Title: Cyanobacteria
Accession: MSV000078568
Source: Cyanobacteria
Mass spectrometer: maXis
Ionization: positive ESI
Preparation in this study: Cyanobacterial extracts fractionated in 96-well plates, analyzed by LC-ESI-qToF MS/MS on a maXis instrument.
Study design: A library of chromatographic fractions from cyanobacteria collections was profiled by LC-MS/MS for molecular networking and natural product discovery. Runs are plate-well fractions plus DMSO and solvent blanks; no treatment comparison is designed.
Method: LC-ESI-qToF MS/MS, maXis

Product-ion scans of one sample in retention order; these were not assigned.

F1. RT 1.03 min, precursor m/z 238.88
strong (>30%): 162.97 180.98
medium (5-30%): 147.95 134.98 167.96 198.99 197.98 116.93 109.78 221.10 208.95 65.00 93.18 98.31 175.96 154.98 235.07 136.92 134.95 213.93 145.99 218.91 181.99 101.95 189.98 200.88 210.90 113.96 176.95

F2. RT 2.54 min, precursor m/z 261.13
strong (>30%): 261.13
medium (5-30%): 178.94 259.17 182.59 245.93 133.44 198.96 184.02 194.51 134.95 136.96 179.96 183.10 202.92 219.10 232.03 260.96 181.09 222.99 239.99 215.06 234.05 159.07 261.19 133.80 168.64 162.97 218.93 184.98 223.07 244.97 246.18
weak (<5%): 259.11

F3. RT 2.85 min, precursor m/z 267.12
strong (>30%): 267.12
medium (5-30%): 249.11 209.08 265.14 109.11
weak (<5%): 193.09 167.04 227.36 234.58 78.48 108.99 232.06 245.07 158.81 196.10 228.10 80.27 84.81 247.13 139.06 155.03 198.07 211.13 242.48 211.07 218.97 238.10 135.04 109.07 161.56 198.12 265.19 223.94 251.20 255.01 267.23

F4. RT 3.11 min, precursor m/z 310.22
strong (>30%): 310.21
medium (5-30%): 132.08 291.19 310.25 290.18 237.06 252.18 91.67 156.08 133.06 154.07 219.18 310.16 195.15 106.07 159.12 236.56 293.21 103.66 130.07 223.13 279.10 68.06 122.98 173.12 191.11 292.19 83.22 120.08 144.10 146.97 211.08 232.96 104.71 160.12 235.10

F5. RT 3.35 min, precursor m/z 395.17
strong (>30%): 395.17
medium (5-30%): 214.11 361.18 169.13 152.55 209.12 393.22 236.11 145.07 217.60 191.06 235.02 276.06 321.82 359.13 199.15 221.11 273.23 335.10 337.06 378.17 180.06 215.07 139.01 315.09 367.16 392.21 395.24 313.15 325.03 355.13 392.15 275.66 356.25 361.22 204.10

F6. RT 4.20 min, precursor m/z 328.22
strong (>30%): 328.22
medium (5-30%): 128.06 144.01 172.90 207.17 313.21 250.15 309.11 161.13 189.18 286.22 289.15 163.01 252.20 245.05 326.19 250.19 213.12 277.22 322.98 203.10 204.12 171.14 231.14 278.19 257.14 326.24 73.90

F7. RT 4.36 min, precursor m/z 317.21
strong (>30%): 317.21
medium (5-30%): 315.19 299.20 315.22 163.14 253.54 199.15 251.60 286.62 201.57 162.97 274.25 197.83 211.11 215.16 181.10 199.02
weak (<5%): 207.14 109.23 115.08 149.06 179.09 130.07 151.11 279.05 91.06 148.13 197.30 201.08 210.92 271.12 124.09 182.05 240.12 305.14 197.14

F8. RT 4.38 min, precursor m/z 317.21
strong (>30%): 317.21
medium (5-30%): 299.20 315.23 315.19 204.10 317.17 179.11
weak (<5%): 143.09 268.17 287.25 300.22 303.13 273.18 217.63 268.50 306.91 273.92 281.10 173.13 235.12 245.07 246.05 253.11 277.22 105.21 145.10 167.14 214.13 216.05 140.97 232.90 239.18 247.16 275.99 292.41 312.16

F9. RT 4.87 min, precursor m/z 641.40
strong (>30%): 333.20
medium (5-30%): 246.16 355.19 334.21 331.19 287.16 207.10 206.13 315.19 227.10 337.18 356.19 328.22
weak (<5%): 195.10 331.16 335.20 247.13 267.13 349.16 353.21 275.16 247.16 325.23 332.19 279.24 260.05 236.32 341.20 641.31

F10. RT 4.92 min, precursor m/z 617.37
strong (>30%): 333.20 309.21
medium (5-30%): 207.10 331.16 287.16 334.21 310.21 349.17 206.13 247.13 275.20 315.20 208.11 325.17 193.08 265.14 325.23 296.07 395.17 314.23 316.20 301.16 309.26 149.13 207.15 254.23 189.55 288.17 350.07 617.38 173.10 259.10 279.57 230.09 314.17 450.25

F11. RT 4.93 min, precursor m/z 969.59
strong (>30%): 349.17 331.16
medium (5-30%): 291.13 211.06 229.08 367.18 659.38 309.14 350.17 223.07 332.16 641.37 355.19 504.27 533.27 251.10 665.40 583.34 269.11 503.27 230.08 315.16 259.09 383.17 287.12 333.17 247.09 292.13 371.16 435.21 313.14 337.17 307.12 329.15 327.15 225.08

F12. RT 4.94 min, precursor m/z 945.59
strong (>30%): 349.17 331.16 211.07 332.17 291.13 367.18 325.17 229.08
medium (5-30%): 269.11 279.12 350.17 309.14 365.17 313.14 247.08 307.15 543.30 636.39 292.13 355.18 251.10 351.17 641.37 217.08 348.16 461.22 434.20 337.18 617.37 308.16 223.06 464.24 491.26 368.18 310.14 347.15
